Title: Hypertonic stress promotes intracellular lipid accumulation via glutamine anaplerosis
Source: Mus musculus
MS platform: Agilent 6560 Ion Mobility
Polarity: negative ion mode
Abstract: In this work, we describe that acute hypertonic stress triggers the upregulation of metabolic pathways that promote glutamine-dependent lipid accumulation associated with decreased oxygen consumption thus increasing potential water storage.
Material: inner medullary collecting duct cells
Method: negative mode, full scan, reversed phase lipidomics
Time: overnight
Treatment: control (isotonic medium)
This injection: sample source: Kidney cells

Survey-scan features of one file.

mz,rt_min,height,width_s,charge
369.002,0.24,8.4e3,15,-
433.016,0.36,7.6e3,9,-
276.996,0.41,7.9e3,56,-
381.337,0.64,1.0e4,15,-
994.936,0.86,8.2e3,24,-
433.013,0.86,7.8e3,44,-
242.990,0.86,7.8e3,41,-
241.006,0.92,7.7e3,12,-
281.002,1.06,8.2e3,13,-
181.991,1.09,1.8e4,8,-
334.077,1.09,1.2e4,5,-
350.071,1.09,8.7e3,5,-
200.056,1.11,1.8e4,7,-
248.054,1.11,1.4e4,5,-
319.066,1.11,8.9e3,6,-
311.049,1.11,8.2e3,5,-
302.101,1.11,8.1e3,9,-
227.067,1.11,7.9e3,6,-
133.015,1.12,1.9e4,7,-
110.025,1.12,1.8e4,7,-
232.059,1.12,1.3e4,6,-
333.058,1.12,1.2e4,9,-
151.050,1.12,1.0e4,8,-
341.115,1.12,9.4e3,7,-
163.040,1.12,9.0e3,8,-
271.070,1.12,8.3e3,7,-
191.073,1.12,8.0e3,4,-
214.049,1.14,2.3e4,8,-
130.087,1.14,1.8e4,8,-
104.035,1.14,1.5e4,5,-
125.035,1.14,1.5e4,7,-
111.020,1.14,1.0e4,6,-
128.035,1.14,9.2e3,10,-
145.059,1.14,9.2e3,6,-
172.122,1.16,2.2e4,8,-
354.112,1.16,1.0e4,5,-
245.096,1.16,1.0e4,11,-
131.045,1.16,8.3e3,7,-
189.057,1.17,1.7e4,8,-
383.105,1.17,1.3e4,6,-
202.049,1.17,9.4e3,7,-
146.046,1.19,1.6e4,11,-
339.101,1.19,1.4e4,6,-
203.034,1.19,9.9e3,5,-
165.020,1.21,1.3e4,15,-
171.103,1.21,9.1e3,15,-
173.081,1.21,7.7e3,11,-
187.042,1.22,1.9e4,7,-
173.105,1.22,1.1e4,18,-
125.097,1.22,9.7e3,7,-
171.067,1.22,9.5e3,7,-
273.133,1.22,8.4e3,19,-
214.145,1.22,8.4e3,7,-
431.228,1.22,8.3e3,15,-
201.113,1.24,1.3e4,9,-
228.160,1.24,8.9e3,7,-
177.055,1.27,1.0e4,12,-
369.228,1.29,1.4e4,10,-
215.129,1.29,1.2e4,11,-
131.082,1.29,1.2e4,23,-
229.144,1.34,9.7e3,23,-
176.998,1.34,9.3e3,37,-
289.007,1.34,7.7e3,36,-
204.991,1.36,9.3e3,35,-
286.998,1.36,8.6e3,20,-
276.996,1.36,8.2e3,21,-
259.001,1.37,1.2e4,36,-
194.989,1.37,1.0e4,34,-
497.167,1.37,7.9e3,9,-
281.000,1.37,7.6e3,22,-
339.007,1.39,8.7e3,32,-
401.010,1.39,8.6e3,33,-
374.245,1.41,2.4e4,8,1
315.196,1.41,1.8e4,8,1
269.001,1.41,7.8e3,34,-
355.014,1.42,9.4e3,29,-
273.013,1.42,8.8e3,19,-
455.015,1.42,8.5e3,25,-
270.208,1.42,8.3e3,6,-
391.006,1.42,8.3e3,19,-
243.161,1.42,8.3e3,9,-
209.155,1.42,8.2e3,9,-
357.002,1.42,8.0e3,13,-
291.007,1.44,1.2e4,33,-
373.010,1.44,9.4e3,29,-
315.139,1.46,1.3e4,8,-
309.000,1.46,1.1e4,30,-
144.992,1.47,1.3e4,40,-
209.003,1.47,9.5e3,33,-
437.018,1.47,8.8e3,24,-
257.175,1.47,8.1e3,7,-
242.989,1.47,7.9e3,25,-
341.005,1.49,1.1e4,32,-
309.170,1.49,1.0e4,9,-
226.996,1.49,9.8e3,39,-
325.185,1.49,8.3e3,11,-
192.991,1.49,8.1e3,33,-
241.009,1.51,1.0e4,36,-
162.983,1.51,8.2e3,40,-
195.139,1.56,1.4e4,9,-
